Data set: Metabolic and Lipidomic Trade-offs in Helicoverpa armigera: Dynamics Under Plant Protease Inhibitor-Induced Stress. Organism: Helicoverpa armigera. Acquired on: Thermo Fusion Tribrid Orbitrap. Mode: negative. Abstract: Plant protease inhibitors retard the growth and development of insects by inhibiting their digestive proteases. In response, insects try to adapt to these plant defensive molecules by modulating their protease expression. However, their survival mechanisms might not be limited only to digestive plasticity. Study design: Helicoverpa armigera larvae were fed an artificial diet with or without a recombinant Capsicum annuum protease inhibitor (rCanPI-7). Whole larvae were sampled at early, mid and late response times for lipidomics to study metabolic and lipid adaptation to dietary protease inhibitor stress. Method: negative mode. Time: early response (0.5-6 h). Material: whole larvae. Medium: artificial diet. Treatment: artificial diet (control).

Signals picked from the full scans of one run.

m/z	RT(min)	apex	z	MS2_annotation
360.714	0.60	2.8e5	-
362.714	0.60	2.6e5	-
267.074	0.60	2.5e5	-
355.126	0.60	2.5e5	1
376.089	0.60	2.5e5	-
269.044	0.60	2.2e5	-
282.085	0.60	1.9e5	-
521.152	0.60	1.8e5	1
443.081	0.60	1.7e5	-
242.080	0.60	1.5e5	-
292.073	0.60	1.4e5	-
501.195	0.60	1.3e5	1
360.978	0.60	1.2e5	-
393.060	0.60	1.1e5	-
487.179	0.60	1.1e5	-
427.087	0.63	7.7e6	1
329.088	0.63	1.1e6	1
459.163	0.63	8.6e5	1
347.060	0.63	8.2e5	1
302.102	0.63	6.5e5	1	Glycero-3-phosphocholine, C8H20NO6P [M+HCOO]-
287.003	0.63	6.2e5	-
254.000	0.63	3.6e5	-
442.136	0.63	3.5e5	1
485.093	0.63	3.0e5	1
334.076	0.63	2.8e5	-
364.092	0.63	2.6e5	-
471.077	0.63	2.6e5	-
449.131	0.63	2.5e5	1
289.068	0.63	2.5e5	1
243.063	0.63	2.4e5	-
399.097	0.63	2.4e5	-
293.049	0.63	2.4e5	-
431.120	0.63	2.2e5	1
325.126	0.63	1.6e5	-
266.089	0.63	1.5e5	-
255.997	0.63	1.3e5	-
461.131	0.63	1.2e5	-
298.115	0.63	1.2e5	-
308.148	0.63	1.2e5	-
448.054	0.63	1.1e5	-
386.063	0.63	1.1e5	-
318.117	0.63	1.1e5	-
259.130	0.63	1.0e5	-
308.076	0.63	9.8e4	-
293.115	0.63	8.9e4	-
359.099	0.66	2.5e7	1
432.152	0.66	1.2e6	1
264.029	0.66	1.2e6	1
443.061	0.66	4.0e5	1
478.173	0.66	3.6e5	1
313.094	0.66	3.6e5	1
287.045	0.66	3.4e5	-
418.136	0.66	2.4e5	-
444.188	0.66	2.2e5	1
296.883	0.66	2.2e5	-
229.024	0.66	1.9e5	-
433.136	0.66	1.8e5	-
333.095	0.66	1.7e5	-
312.096	0.66	1.6e5	1
269.088	0.66	1.5e5	-
396.947	0.66	1.5e5	-
310.115	0.66	1.5e5	-
312.985	0.66	1.3e5	-
527.023	0.66	1.3e5	-
380.844	0.66	1.2e5	-
261.125	0.66	1.2e5	-
292.068	0.66	1.1e5	-
431.952	0.66	1.0e5	-
447.151	0.66	9.2e4	-
403.125	0.69	4.4e6	1
294.156	0.69	1.0e5	-
338.089	0.69	1.0e5	-
436.126	0.69	9.5e4	-
263.041	0.72	5.5e5	1	C9H11O9-
323.099	0.72	4.9e5	1	C12H19O10-
393.177	0.72	2.4e5	1
409.200	0.72	1.6e5	1
481.136	0.72	1.4e5	-
233.067	0.72	1.1e5	-
457.293	0.72	9.4e4	1
343.213	0.75	4.2e5	1	C18H31O6-
335.078	0.75	2.0e5	-	C16H15O8-
433.210	0.75	1.7e5	1
341.052	0.75	1.3e5	-	C14H13O10-
445.172	0.75	1.2e5	-
361.150	0.75	1.1e5	1
491.287	0.75	9.8e4	1	C24H43O10-
301.072	0.78	7.8e6	1	C16H13O6-
468.163	0.78	4.0e5	1
273.171	0.78	3.5e5	1
391.190	0.78	2.8e5	1
377.182	0.78	1.9e5	1
341.197	0.78	1.2e5	1
271.155	0.78	8.8e4	-
393.205	0.81	6.6e5	1	C18H34O7P-
439.282	0.81	3.8e5	1	C23H39N2O6-
987.519	0.81	3.1e5	1	C49H79O20-
449.276	0.81	2.9e5	1
275.997	0.81	2.0e5	1	C12H6NO5S-
347.244	0.81	1.9e5	1
